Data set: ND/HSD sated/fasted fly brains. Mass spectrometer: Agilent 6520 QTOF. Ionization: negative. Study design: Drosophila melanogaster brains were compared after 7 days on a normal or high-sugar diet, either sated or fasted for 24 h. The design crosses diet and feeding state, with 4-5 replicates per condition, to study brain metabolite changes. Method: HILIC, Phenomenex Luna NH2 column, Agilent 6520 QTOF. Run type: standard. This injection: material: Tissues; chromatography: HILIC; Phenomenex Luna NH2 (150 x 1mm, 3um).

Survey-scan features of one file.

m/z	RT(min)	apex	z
247.044	0.26	1.6e3	-
285.102	0.71	1.9e3	-
233.925	0.89	1.2e3	-
285.046	0.92	1.3e3	-
143.107	0.94	1.3e3	-
364.889	1.02	1.3e3	-
288.909	1.04	2.2e3	-
247.042	1.06	2.0e3	-
193.056	1.31	1.2e3	-
210.927	1.41	2.6e3	-
233.924	1.41	1.8e3	-
270.882	1.41	1.3e3	-
248.973	1.42	4.0e3	-
247.042	1.42	2.0e3	-
249.025	1.44	1.6e3	-
336.898	1.44	1.6e3	-
688.422	1.61	2.5e3	1
599.527	1.64	2.9e3	-
623.572	1.64	2.6e3	1
585.341	1.64	1.9e3	1
571.495	1.64	1.8e3	-
595.542	1.67	1.7e3	-
337.330	1.69	7.4e3	1
59.015	1.69	5.9e3	-
157.123	1.69	3.5e3	1
426.358	1.71	2.0e4	1
242.176	1.71	3.1e3	1
367.341	1.71	2.3e3	-
205.159	1.71	1.2e3	-
350.306	1.71	1.2e3	-
402.313	1.72	5.6e3	-
396.347	1.72	4.3e3	1
404.309	1.72	2.6e3	1
356.333	1.72	2.0e3	1
308.296	1.72	1.8e3	1
59.015	1.74	5.5e3	-
397.349	1.74	1.3e3	-
412.341	1.76	1.4e3	-
194.905	1.82	1.5e3	-
156.945	1.82	1.4e3	-
253.019	1.82	1.4e3	-
232.924	1.84	1.2e4	-
247.042	1.84	6.8e3	1
286.911	1.84	5.8e3	1
248.972	1.84	4.0e3	-
136.936	1.84	3.6e3	-
325.018	1.84	2.7e3	-
285.099	1.84	2.3e3	-
364.889	1.84	2.0e3	-
132.936	1.84	1.8e3	-
121.030	1.84	1.8e3	-
214.914	1.84	1.2e3	-
310.901	1.86	1.8e3	-
234.924	1.86	1.7e3	-
210.923	1.87	2.2e3	-
208.934	1.89	3.7e3	-
292.891	1.89	2.8e3	-
233.924	1.89	1.7e3	-
599.528	1.91	4.3e3	1
627.558	1.91	2.4e3	1
174.956	1.91	1.9e3	-
270.885	1.92	1.2e3	-
283.265	2.04	1.5e3	-
688.423	2.06	4.9e3	1
428.351	2.06	1.3e3	-
571.497	2.09	2.6e3	1
367.341	2.11	2.1e3	-
563.551	2.11	2.0e3	-
535.521	2.11	1.4e3	-
403.318	2.14	1.8e3	-
336.327	2.19	4.9e4	1
366.337	2.21	8.2e3	-
356.332	2.21	3.2e3	1
150.935	2.22	1.8e3	-
308.295	2.24	3.1e3	-
205.159	2.41	1.9e3	-
210.916	2.42	1.5e3	-
270.879	2.42	1.2e3	-
168.962	2.44	2.2e3	-
172.957	2.46	3.6e4	-
154.947	2.46	2.5e4	-
119.036	2.46	1.1e4	1
232.924	2.46	6.6e3	1
136.936	2.46	6.4e3	-
186.973	2.46	5.6e3	1
173.957	2.46	3.8e3	-
174.955	2.46	3.5e3	-
352.857	2.46	2.8e3	-
155.946	2.46	2.5e3	-
370.867	2.47	3.2e3	-
156.947	2.47	1.9e3	-
1034.991	2.47	1.7e3	-
292.891	2.49	7.5e3	1
156.945	2.49	2.0e3	-
310.901	2.52	3.4e3	1
966.997	2.54	4.5e4	1
966.000	2.54	3.8e4	-
955.972	2.54	2.6e4	1
1015.984	2.54	2.5e4	1
996.011	2.54	1.9e4	1
999.921	2.54	1.5e4	1
1040.039	2.54	1.3e4	1
311.202	2.54	1.3e4	1
982.992	2.54	1.1e4	1
1033.988	2.54	7.1e3	-
727.993	2.54	1.7e3	-
285.046	2.54	1.4e3	-
1031.980	2.54	1.3e3	-
270.881	2.57	1.3e3	-
208.097	2.61	9.5e3	-
235.181	2.61	3.5e3	-
417.242	2.61	1.7e3	-
233.154	2.62	7.9e3	-
208.073	2.82	1.2e3	-
210.925	2.89	2.0e3	-
797.514	2.91	2.3e3	1
176.047	2.97	1.2e3	-
635.410	3.01	5.8e3	1
473.306	3.06	6.5e3	1
210.929	3.22	1.7e3	-
247.040	3.24	1.6e3	-
984.001	3.27	1.3e3	-
288.910	3.29	1.5e3	-
285.047	3.36	1.2e3	-
176.045	3.52	1.3e3	-
210.926	3.69	2.2e3	-
208.071	3.69	1.3e3	-
983.996	3.69	1.3e3	-
437.257	3.84	2.9e3	1
321.213	3.84	1.3e3	-
351.221	3.84	1.2e3	-
421.226	3.87	7.7e3	1
415.187	3.94	3.1e3	1
210.923	3.95	2.0e3	-
337.206	3.95	1.3e3	-
307.195	4.00	1.8e3	-
409.226	4.00	1.4e3	-
293.179	4.05	4.2e3	-
208.071	4.15	1.4e3	-
193.054	4.15	1.3e3	-
349.203	4.15	1.3e3	-
349.207	4.17	1.6e3	-
653.300	4.25	1.6e3	1
265.147	4.32	3.8e3	1
339.200	4.32	1.8e3	-
173.957	4.37	1.7e3	-
325.183	4.39	5.5e3	1
311.168	4.50	4.0e3	1
210.926	4.50	2.2e3	-
983.996	4.59	1.2e3	-
249.026	4.69	1.5e3	-
297.153	4.70	2.0e3	1
1034.984	4.74	1.5e3	-
248.970	4.80	5.0e3	-
311.294	4.80	2.8e3	1
292.890	4.80	2.4e3	-
234.923	4.80	1.3e3	-
248.973	4.82	4.9e3	-
247.042	4.87	2.7e3	-
249.029	4.89	1.7e3	-
379.251	5.07	2.8e3	-
249.033	5.09	1.5e3	-
283.264	5.10	7.7e4	1
281.248	5.20	1.7e3	-
292.892	5.27	2.0e3	-
251.095	5.32	3.3e3	1
269.248	5.32	3.2e3	-
208.934	5.37	5.5e3	-
210.925	5.37	3.1e3	-
177.041	5.39	1.2e3	-
256.236	5.42	1.1e4	1
249.030	5.42	1.9e3	-
255.233	5.50	5.9e4	-
270.880	5.50	1.6e3	-
351.220	5.52	2.2e3	-
233.923	5.52	2.0e3	-
208.071	5.55	1.9e3	-
285.099	5.57	2.9e3	-
249.026	5.60	2.2e3	-
364.889	5.60	1.5e3	-
192.903	5.60	1.3e3	-
156.946	5.62	1.5e3	-
261.057	5.62	1.3e3	-
210.925	5.67	3.1e3	-
224.056	5.67	2.2e3	-
241.217	5.75	4.2e3	-
171.138	5.80	1.7e3	-
248.972	5.90	8.3e3	-
192.904	6.00	1.5e3	-
336.898	6.02	1.3e3	-
234.922	6.05	1.6e3	-
227.201	6.09	8.4e3	1
313.217	6.14	4.1e3	1
247.042	6.15	3.3e3	1
301.216	6.19	1.6e3	1
310.901	6.20	1.5e3	-
120.038	6.24	1.4e3	-
303.232	6.27	2.3e3	1
208.069	6.37	1.8e3	-
249.028	6.42	2.1e3	-
